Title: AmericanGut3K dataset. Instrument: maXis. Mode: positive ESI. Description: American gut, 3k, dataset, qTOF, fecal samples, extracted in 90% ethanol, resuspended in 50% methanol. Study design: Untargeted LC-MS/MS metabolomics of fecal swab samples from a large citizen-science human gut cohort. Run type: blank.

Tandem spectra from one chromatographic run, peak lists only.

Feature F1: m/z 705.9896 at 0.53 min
705.984 [100] 644.013 [79] 602.026 [47] 645.010 [16] 286.924 [8] 643.902 [8] 645.095 [7] 268.994 [7] 603.019 [7] 532.613 [6] 582.018 [5] 646.021 [5] 588.907 [5] 311.924 [5] 599.940 [5] 88.111 [5] 189.962 [4] 287.936 [4]

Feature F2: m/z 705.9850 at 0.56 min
644.011 [100] 705.980 [67] 602.017 [21] 582.021 [11] 643.955 [7] 519.997 [6] 622.037 [6] 455.986 [6] 634.715 [6] 644.542 [6] 540.009 [6] 582.116 [6] 645.004 [6] 371.962 [5] 438.045 [5] 295.917 [5] 556.877 [5] 245.938 [5]

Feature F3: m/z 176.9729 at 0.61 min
119.050 [100] 118.942 [51] 84.962 [45] 159.967 [43] 114.936 [40] 158.961 [40] 158.002 [36] 125.004 [33] 142.992 [22]

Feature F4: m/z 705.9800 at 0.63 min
644.006 [100] 602.040 [34] 582.971 [9] 646.056 [8] 108.875 [8] 518.019 [6] 677.014 [6] 583.006 [6] 228.972 [6] 658.001 [6] 433.982 [6] 472.943 [6] 233.004 [5] 268.963 [5] 310.945 [5] 597.962 [5] 84.079 [5] 310.909 [5]

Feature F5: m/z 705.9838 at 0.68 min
644.010 [100] 705.991 [74] 602.027 [40] 645.009 [28] 204.975 [10] 518.012 [10] 582.024 [10] 435.978 [9] 168.008 [8] 567.359 [8] 80.946 [7] 84.080 [7] 526.682 [7] 327.962 [7] 476.980 [7] 453.834 [6] 542.033 [6] 558.867 [6]

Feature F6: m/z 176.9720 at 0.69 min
119.046 [100] 128.946 [67] 84.956 [56] 159.941 [52] 116.975 [43] 132.964 [35] 158.002 [34] 158.961 [34] 130.960 [33] 149.010 [33] 159.966 [33] 150.013 [30] 93.067 [27] 131.001 [22] 152.951 [22]

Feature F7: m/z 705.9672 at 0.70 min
644.007 [100] 602.018 [19] 645.014 [13] 685.989 [8] 248.912 [7] 277.821 [6] 287.944 [6] 544.519 [5] 497.993 [5] 562.021 [4] 333.943 [4] 601.599 [4] 125.031 [4] 340.963 [4] 513.935 [4] 517.521 [3] 617.916 [3] 690.194 [3]

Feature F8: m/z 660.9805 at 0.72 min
249.045 [100] 622.022 [97] 551.956 [82] 603.040 [79] 619.965 [79] 426.753 [76] 617.992 [76] 458.889 [68] 374.859 [62] 569.793 [62] 317.025 [59] 491.896 [56] 658.068 [53] 579.886 [47]

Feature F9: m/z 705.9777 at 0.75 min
644.011 [100] 705.983 [68] 645.020 [17] 602.020 [14] 644.086 [10] 665.974 [6] 457.013 [5] 640.581 [5] 84.916 [5] 584.392 [5] 265.939 [5] 286.901 [5] 352.023 [5] 685.983 [5] 202.960 [4] 575.953 [4] 360.724 [4] 634.459 [4]

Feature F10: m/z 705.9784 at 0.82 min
644.008 [100] 705.982 [79] 602.023 [30] 645.019 [25] 582.012 [16] 643.856 [10] 584.030 [9] 562.020 [8] 329.957 [7] 131.956 [7] 586.813 [6] 371.951 [6] 508.941 [6] 390.194 [5] 520.008 [5] 84.905 [5] 497.991 [5] 540.012 [5]

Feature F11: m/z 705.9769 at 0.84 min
705.977 [100] 644.005 [86] 602.018 [42] 582.019 [23] 645.008 [20] 518.011 [15] 685.962 [14] 337.832 [13] 601.917 [11] 603.020 [11] 455.985 [11] 643.942 [10] 663.727 [10] 435.977 [9] 646.016 [9] 331.962 [8] 658.674 [8] 415.983 [8]

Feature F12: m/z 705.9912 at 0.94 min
644.007 [100] 705.981 [47] 602.015 [24] 645.020 [10] 518.005 [8] 86.094 [6] 270.935 [5] 672.890 [5] 311.008 [5] 84.082 [4] 675.996 [4] 249.989 [4] 516.740 [4] 643.730 [4] 247.931 [4] 564.008 [4] 604.442 [4] 129.051 [4]

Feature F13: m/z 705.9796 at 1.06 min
644.013 [100] 705.983 [78] 602.023 [21] 685.978 [12] 603.023 [10] 329.958 [6] 646.010 [6] 455.996 [6] 622.023 [6] 529.963 [5] 679.989 [5] 371.969 [5] 435.996 [5] 158.950 [5] 231.011 [5] 266.925 [5] 453.795 [5] 519.012 [4]

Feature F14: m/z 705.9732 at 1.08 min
644.016 [100] 705.982 [89] 602.027 [27] 644.997 [17] 632.822 [12] 232.916 [11] 450.697 [11] 86.094 [10] 646.010 [10] 84.909 [9] 305.953 [9] 516.757 [9] 332.949 [8] 540.011 [8] 452.938 [8] 248.912 [7] 622.008 [7] 632.401 [7]

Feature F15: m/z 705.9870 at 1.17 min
644.016 [100] 645.013 [13] 86.913 [9] 404.263 [9] 535.950 [9] 582.031 [9] 509.946 [8] 622.030 [8] 85.083 [8] 88.076 [7] 603.001 [7] 378.736 [7] 525.124 [7] 562.013 [7] 149.944 [6] 294.948 [6] 354.927 [6] 388.895 [6]

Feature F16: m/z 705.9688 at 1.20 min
644.017 [100] 602.026 [18] 645.012 [12] 375.918 [10] 620.640 [8] 311.945 [6] 374.930 [6] 360.749 [6] 622.039 [6] 690.988 [6] 309.967 [5] 533.952 [5] 604.817 [5] 638.979 [5] 99.078 [5] 516.803 [5] 423.252 [5] 475.982 [5]

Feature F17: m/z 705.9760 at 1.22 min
644.013 [100] 602.018 [25] 455.977 [12] 330.940 [12] 644.997 [10] 83.024 [9] 622.029 [9] 90.090 [9] 270.939 [8] 648.438 [8] 581.987 [7] 645.216 [7] 685.986 [7] 206.968 [7] 517.998 [7] 691.045 [7] 477.989 [6] 638.022 [6]

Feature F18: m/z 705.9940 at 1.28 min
644.015 [100] 645.017 [20] 622.028 [14] 603.022 [7] 394.975 [7] 665.993 [6] 602.020 [6] 373.954 [6] 645.185 [5] 666.034 [5] 167.939 [5] 262.951 [5] 518.029 [5] 658.985 [5] 640.005 [4] 665.068 [4] 518.002 [4] 623.029 [4]

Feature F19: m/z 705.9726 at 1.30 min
705.976 [100] 644.013 [70] 602.027 [15] 269.937 [14] 125.991 [12] 618.413 [8] 645.005 [8] 602.983 [7] 82.946 [7] 393.970 [7] 535.961 [7] 245.935 [6] 532.897 [6] 617.760 [6] 409.328 [6] 547.034 [6] 640.748 [5] 646.008 [5]

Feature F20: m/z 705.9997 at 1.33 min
644.015 [100] 602.017 [57] 518.000 [18] 582.023 [15] 410.833 [15] 622.055 [15] 269.922 [14] 457.922 [14] 678.001 [13] 540.992 [12] 84.959 [11] 500.440 [11] 585.989 [11] 207.975 [11] 414.957 [10] 331.950 [10] 645.037 [10] 393.975 [9]

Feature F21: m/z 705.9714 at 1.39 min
644.008 [100] 705.981 [51] 582.016 [13] 602.024 [10] 643.942 [6] 685.980 [6] 613.787 [6] 85.085 [5] 644.999 [5] 245.934 [5] 386.651 [4] 132.983 [4] 540.981 [4] 186.927 [4] 189.962 [4] 429.900 [4] 244.928 [3] 352.947 [3]

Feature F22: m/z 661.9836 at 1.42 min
659.981 [100] 622.037 [14] 641.514 [10] 539.989 [10] 164.964 [9] 659.893 [8] 407.717 [8] 640.948 [7] 658.825 [7] 402.912 [7] 327.056 [6] 401.291 [6] 484.652 [6] 75.945 [6] 254.919 [6] 413.981 [6] 369.998 [5]

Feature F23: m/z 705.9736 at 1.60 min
705.983 [100] 644.014 [95] 602.021 [65] 622.030 [16] 645.012 [16] 534.760 [14] 540.573 [11] 532.760 [11] 626.337 [11] 554.056 [9] 538.017 [7] 146.963 [7] 347.963 [7] 349.420 [7] 403.927 [7] 466.934 [6] 283.903 [6] 327.963 [6]

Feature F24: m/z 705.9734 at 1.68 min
644.015 [100] 705.981 [49] 582.020 [11] 694.994 [9] 602.035 [8] 645.016 [7] 518.003 [7] 519.978 [7] 646.012 [7] 570.356 [6] 84.909 [5] 613.986 [5] 463.247 [5] 268.935 [5] 645.081 [5] 560.653 [4] 601.997 [4] 649.769 [4]

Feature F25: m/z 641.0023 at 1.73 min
641.008 [100] 602.031 [97] 477.984 [34] 634.833 [28] 432.849 [27] 520.000 [27] 229.903 [24] 144.008 [23] 637.963 [23] 549.235 [22] 461.979 [19] 561.285 [19] 212.915 [19] 577.976 [19] 638.045 [19] 460.866 [18] 500.999 [18] 437.984 [17]

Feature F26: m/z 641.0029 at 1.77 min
641.003 [100] 602.029 [91] 603.022 [43] 582.042 [30] 500.270 [26] 532.818 [25] 314.916 [25] 466.822 [24] 518.018 [23] 185.949 [22] 540.009 [22] 586.937 [19] 340.962 [18] 601.849 [18] 309.945 [16] 584.016 [14] 637.981 [14] 455.994 [14]

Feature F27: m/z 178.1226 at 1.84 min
178.121 [100] 119.048 [25] 151.015 [10] 96.936 [7] 128.013 [7] 159.944 [6] 161.086 [6] 150.016 [6] 136.932 [5] 167.017 [5] 160.946 [4] 135.968 [4] 103.993 [4] 142.965 [3]

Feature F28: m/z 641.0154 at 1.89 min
602.028 [100] 582.012 [65] 182.970 [44] 320.910 [38] 455.976 [36] 583.985 [31] 548.109 [29] 436.939 [28] 335.859 [27] 453.985 [27] 542.999 [27] 561.164 [27] 228.972 [26] 583.019 [25] 255.939 [22] 496.931 [22] 523.010 [22] 541.995 [22]

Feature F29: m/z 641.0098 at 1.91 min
641.004 [100] 602.029 [44] 393.969 [24] 213.978 [22] 271.968 [18] 622.062 [18] 533.780 [18] 244.928 [16] 394.978 [16] 481.972 [16] 149.041 [15] 497.783 [15] 250.902 [14] 250.936 [14] 320.195 [14] 563.011 [14] 147.012 [12] 265.937 [12]

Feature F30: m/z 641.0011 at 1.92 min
641.004 [100] 602.015 [28] 561.537 [25] 603.032 [23] 540.007 [21] 367.192 [19] 518.012 [17] 373.967 [16] 625.062 [14] 371.958 [13] 517.974 [13] 268.989 [13] 604.018 [13] 416.012 [12] 507.938 [12] 394.697 [11] 537.997 [11] 292.931 [10]

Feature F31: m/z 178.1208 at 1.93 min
178.123 [100] 119.047 [24] 91.057 [7]

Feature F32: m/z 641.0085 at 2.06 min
641.006 [100] 602.023 [36] 168.970 [13] 582.019 [13] 624.111 [13] 338.000 [12] 311.935 [12] 413.252 [11] 539.008 [11] 399.965 [11] 140.996 [10] 554.425 [10] 471.881 [9] 227.921 [9] 492.933 [9] 591.450 [9] 273.923 [8] 451.819 [8]

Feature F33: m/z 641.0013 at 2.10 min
641.005 [100] 602.031 [30] 351.963 [13] 327.997 [12] 488.008 [11] 475.756 [11] 499.854 [9] 548.028 [9] 550.066 [9] 266.932 [9] 479.986 [9] 519.843 [9] 415.980 [9] 517.943 [9] 603.016 [9] 291.938 [8] 371.966 [8] 568.158 [8]

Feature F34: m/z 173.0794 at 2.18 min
173.079 [100] 150.013 [16] 84.959 [15] 144.963 [11] 143.975 [10] 131.922 [9] 130.056 [9] 102.948 [8] 87.044 [8] 125.984 [6] 155.048 [6] 132.997 [5]

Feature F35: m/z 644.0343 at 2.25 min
641.003 [100] 602.020 [34] 156.993 [19] 288.970 [17] 383.907 [17] 370.917 [15] 453.994 [15] 601.950 [15] 641.487 [15] 389.858 [15] 436.896 [15] 604.016 [14] 371.942 [13] 409.114 [13] 420.288 [13] 458.956 [13] 486.809 [13] 399.762 [12]

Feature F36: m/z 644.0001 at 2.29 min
641.006 [100] 641.504 [39] 602.023 [25] 603.033 [24] 269.981 [19] 622.037 [17] 477.994 [15] 517.997 [15] 123.995 [14] 617.982 [14] 637.965 [14] 558.317 [12] 343.087 [11] 582.417 [11] 462.905 [11] 498.810 [11] 522.016 [11] 562.777 [11]

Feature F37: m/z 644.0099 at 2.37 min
644.014 [100] 641.009 [14] 602.024 [9] 641.503 [7] 542.023 [4] 290.927 [4] 641.987 [3] 557.541 [3] 628.994 [3] 640.901 [3] 561.998 [3] 185.949 [3] 312.939 [3] 304.919 [3] 512.025 [3] 241.910 [2] 316.991 [2] 332.934 [2]

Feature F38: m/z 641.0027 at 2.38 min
641.003 [100] 602.023 [56] 227.988 [18] 603.024 [18] 623.033 [13] 223.932 [12] 601.382 [12] 430.405 [11] 517.127 [10] 287.917 [10] 333.913 [9] 519.994 [9] 572.893 [9] 630.401 [9] 342.881 [9] 109.064 [8] 605.025 [8] 305.859 [8]

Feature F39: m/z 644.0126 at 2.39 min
644.011 [100] 641.001 [64] 641.502 [31] 602.023 [18] 642.001 [12] 540.012 [9] 603.030 [8] 396.883 [7] 394.898 [6] 625.047 [5] 136.930 [5] 334.035 [5] 183.952 [5] 269.932 [5] 536.981 [5] 637.986 [5] 453.810 [4] 499.994 [4]

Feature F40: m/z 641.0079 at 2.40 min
641.006 [100] 602.027 [46] 351.970 [15] 307.950 [14] 357.762 [13] 225.941 [12] 481.868 [12] 362.082 [11] 450.868 [11] 267.796 [11] 311.941 [11] 326.859 [11] 393.955 [11] 397.959 [11] 333.982 [10] 167.939 [10] 434.772 [10] 438.885 [10]

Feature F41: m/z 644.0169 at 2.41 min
644.010 [100] 640.999 [51] 602.015 [27] 589.829 [9] 641.504 [8] 400.873 [8] 597.962 [7] 334.884 [7] 233.031 [7] 271.928 [7] 263.969 [6] 611.697 [6] 546.816 [6] 289.939 [5] 391.429 [5] 392.801 [5] 435.817 [5] 515.139 [5]

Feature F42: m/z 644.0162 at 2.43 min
644.012 [100] 641.010 [19] 641.511 [14] 602.013 [11] 641.718 [5] 642.003 [4] 249.930 [3] 259.013 [3] 620.954 [3] 622.037 [3] 388.889 [3] 182.969 [3] 204.968 [3] 518.005 [3] 495.025 [3] 243.941 [3] 494.795 [3] 481.765 [3]

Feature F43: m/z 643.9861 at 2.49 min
641.002 [100] 602.012 [52] 641.507 [52] 309.945 [30] 582.016 [25] 369.970 [23] 394.984 [23] 640.945 [20] 173.145 [19] 601.887 [18] 412.352 [17] 562.996 [17] 250.901 [16] 416.049 [16] 642.477 [16] 538.029 [14] 314.905 [14] 415.962 [14]

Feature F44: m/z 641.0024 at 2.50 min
641.009 [100] 602.018 [37] 603.020 [13] 119.013 [12] 582.024 [11] 313.943 [9] 562.023 [9] 573.780 [9] 258.981 [8] 271.876 [8] 451.924 [8] 542.000 [8] 432.912 [7] 537.931 [7] 618.990 [7] 430.943 [7] 479.989 [7] 285.098 [6]

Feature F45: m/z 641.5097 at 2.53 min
602.015 [100] 641.515 [80] 223.111 [69] 582.009 [67] 189.942 [54] 251.932 [46] 269.996 [43] 598.550 [43] 146.001 [41] 178.917 [41] 186.952 [41] 449.925 [41] 562.026 [40] 583.031 [40] 182.970 [39] 467.495 [39] 531.297 [37] 442.933 [36]

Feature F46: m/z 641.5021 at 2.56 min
602.029 [100] 641.493 [36] 639.972 [29] 529.024 [25] 354.141 [24] 498.012 [23] 518.013 [21] 227.984 [20] 319.364 [20] 435.966 [20] 384.875 [19] 316.156 [19] 639.179 [19] 204.964 [18] 409.944 [17] 454.985 [17] 316.941 [16] 329.014 [16]

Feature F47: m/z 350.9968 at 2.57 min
349.181 [100] 325.390 [5] 290.948 [5] 293.042 [5] 256.890 [5] 266.969 [5] 288.937 [5] 334.055 [5] 275.947 [4] 262.977 [4] 325.150 [4] 338.999 [4] 227.183 [4] 247.933 [4] 222.996 [4] 245.968 [4] 349.088 [4] 178.918 [3]

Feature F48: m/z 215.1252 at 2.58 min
215.125 [100] 132.101 [9] 173.017 [9] 211.004 [6] 131.930 [6] 177.021 [6] 174.998 [5] 185.933 [5]

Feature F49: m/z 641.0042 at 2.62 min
641.001 [100] 602.020 [33] 518.016 [26] 542.007 [18] 589.145 [18] 637.977 [17] 217.910 [16] 520.031 [16] 333.940 [15] 560.072 [15] 477.959 [15] 582.009 [14] 435.977 [13] 331.950 [12] 444.808 [12] 577.282 [12] 577.967 [12] 603.036 [11]

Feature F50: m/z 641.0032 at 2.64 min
641.004 [100] 602.022 [40] 603.028 [37] 480.001 [19] 601.614 [19] 411.147 [16] 171.854 [15] 545.051 [15] 224.909 [13] 221.098 [13] 378.396 [13] 394.950 [13] 285.991 [12] 439.980 [12] 292.915 [11] 427.951 [11] 637.864 [11] 455.975 [11]

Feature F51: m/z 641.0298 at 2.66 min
602.024 [100] 522.999 [40] 292.930 [39] 248.974 [36] 422.847 [36] 396.972 [33] 348.140 [32] 210.921 [31] 293.019 [30] 583.284 [30] 177.014 [29] 229.918 [28] 524.447 [28] 455.987 [27] 582.121 [26] 436.035 [25] 385.048 [24] 428.328 [24]

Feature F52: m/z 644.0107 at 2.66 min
644.016 [100] 602.025 [25] 641.016 [23] 641.467 [13] 641.503 [13] 473.067 [10] 639.974 [10] 619.961 [9] 538.835 [9] 622.034 [8] 432.694 [7] 538.030 [7] 248.980 [7] 339.045 [7] 470.830 [6] 491.915 [6] 289.940 [6] 534.508 [6]

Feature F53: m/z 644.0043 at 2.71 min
644.008 [100] 641.004 [59] 641.502 [17] 602.013 [15] 461.273 [8] 640.818 [8] 603.027 [8] 640.693 [8] 334.221 [7] 517.997 [7] 582.026 [7] 543.935 [6] 642.014 [6] 331.950 [6] 541.023 [5] 538.022 [5] 383.302 [5] 406.971 [5]

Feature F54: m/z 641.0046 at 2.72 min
602.026 [100] 641.002 [100] 601.976 [35] 307.965 [34] 459.977 [34] 397.939 [33] 512.862 [32] 127.096 [31] 251.148 [31] 229.921 [30] 288.896 [30] 637.956 [30] 191.966 [28] 337.971 [28] 406.973 [28] 102.971 [27] 268.988 [27] 290.988 [27]

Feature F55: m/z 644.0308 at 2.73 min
602.023 [100] 640.993 [85] 323.297 [37] 215.002 [35] 626.034 [35] 168.004 [33] 562.014 [33] 184.938 [32] 297.986 [32] 212.063 [29] 453.989 [27] 236.932 [26] 187.233 [25] 243.948 [25] 328.946 [25] 522.000 [25] 339.217 [25] 581.003 [24]

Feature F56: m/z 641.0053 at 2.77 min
641.001 [100] 602.022 [34] 603.029 [28] 622.032 [20] 235.000 [19] 450.977 [18] 225.924 [17] 184.963 [16] 528.472 [15] 409.156 [14] 425.024 [14] 563.301 [14] 327.749 [13] 248.879 [12] 312.817 [12] 477.991 [12] 237.043 [12] 290.923 [12]

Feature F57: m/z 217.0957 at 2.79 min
176.993 [100] 124.018 [72] 156.989 [67] 149.022 [60] 151.943 [56] 214.071 [56] 188.996 [51] 211.998 [46] 190.981 [40] 164.909 [37]

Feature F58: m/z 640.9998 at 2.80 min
641.000 [100] 602.018 [41] 535.043 [18] 279.013 [14] 337.978 [13] 622.033 [12] 288.920 [11] 291.042 [11] 269.927 [11] 329.069 [11] 473.714 [10] 603.046 [10] 187.941 [10] 521.992 [10] 577.949 [10] 538.013 [9] 582.024 [9] 125.992 [8]

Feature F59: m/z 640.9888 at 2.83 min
640.998 [100] 602.025 [72] 518.004 [33] 562.006 [30] 415.966 [20] 379.782 [16] 603.039 [15] 182.963 [14] 296.769 [14] 420.792 [14] 575.855 [13] 580.535 [13] 622.039 [13] 215.059 [13] 520.203 [13] 112.049 [12] 208.969 [12] 451.927 [12]

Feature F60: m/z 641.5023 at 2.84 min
641.506 [100] 602.026 [95] 603.028 [36] 360.826 [34] 583.296 [32] 249.931 [27] 549.896 [27] 553.962 [27] 639.977 [27] 335.955 [26] 397.965 [26] 617.967 [26] 212.921 [25] 408.899 [24] 577.958 [23] 228.019 [22] 513.945 [22] 271.992 [19]
